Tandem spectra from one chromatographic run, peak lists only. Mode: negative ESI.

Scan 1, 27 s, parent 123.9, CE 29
61.7	100
79.1	23
79.7	52
103.8	3
104.8	6
123.8	25

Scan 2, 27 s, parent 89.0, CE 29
87.8	7
88.7	100

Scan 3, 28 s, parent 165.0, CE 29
60.5	6
61.9	4
72.8	4
73.9	15
74.8	19
75.8	5
76.9	3
83.7	3
84.8	8
86.8	5
90.8	4
92.9	8
100.9	13
101.8	100
102.8	16
114.9	4
115.8	6
117.9	11
118.9	5
120.1	3
120.8	29
121.9	5
127.9	3
132.1	7
132.9	7
133.9	3
135.1	4
136.0	17
137.0	72
144.8	4
145.8	4
146.9	26
147.9	6
148.8	54
150.0	8
164.9	26

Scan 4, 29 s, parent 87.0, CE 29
58.0	1
86.7	100

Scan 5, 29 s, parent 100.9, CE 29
81.8	3
82.9	1
100.7	100

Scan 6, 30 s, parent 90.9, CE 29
70.9	1
90.8	100

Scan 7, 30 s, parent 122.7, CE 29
58.9	6
59.9	11
61.0	2
62.4	4
77.7	5
104.0	3
104.8	8
107.9	1
122.9	100

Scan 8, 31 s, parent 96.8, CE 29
52.7	3
96.7	100

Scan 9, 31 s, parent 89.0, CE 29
59.0	1
88.7	100

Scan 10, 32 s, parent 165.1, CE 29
59.8	4
60.9	6
73.8	11
74.8	11
75.7	3
83.8	2
84.7	4
86.9	7
91.9	3
92.9	9
101.7	100
102.7	19
104.8	3
105.9	3
106.8	2
114.8	4
116.0	3
117.9	3
119.0	3
120.2	10
120.9	16
121.8	2
132.0	5
132.8	14
133.9	5
135.1	2
135.9	13
137.0	60
138.1	2
145.8	4
146.9	16
148.9	40
149.8	2
164.8	17

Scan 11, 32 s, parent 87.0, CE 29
86.0	16
86.9	100

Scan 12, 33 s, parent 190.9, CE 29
110.8	100
172.9	35

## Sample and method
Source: Nicotiana tabacum
Preparation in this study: Lyophilized leaf (6 mg) extracted in methanol with recovery standards on a MicroLab STAR system; split for LC and GC. LC-MS on Thermo LTQ in positive and negative ion modes.
Run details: material: leaf; method: LC-MS negative ion mode, Thermo LTQ; strain: White Burley
Study: M-CMV infected Nicotiana tabacum
Repository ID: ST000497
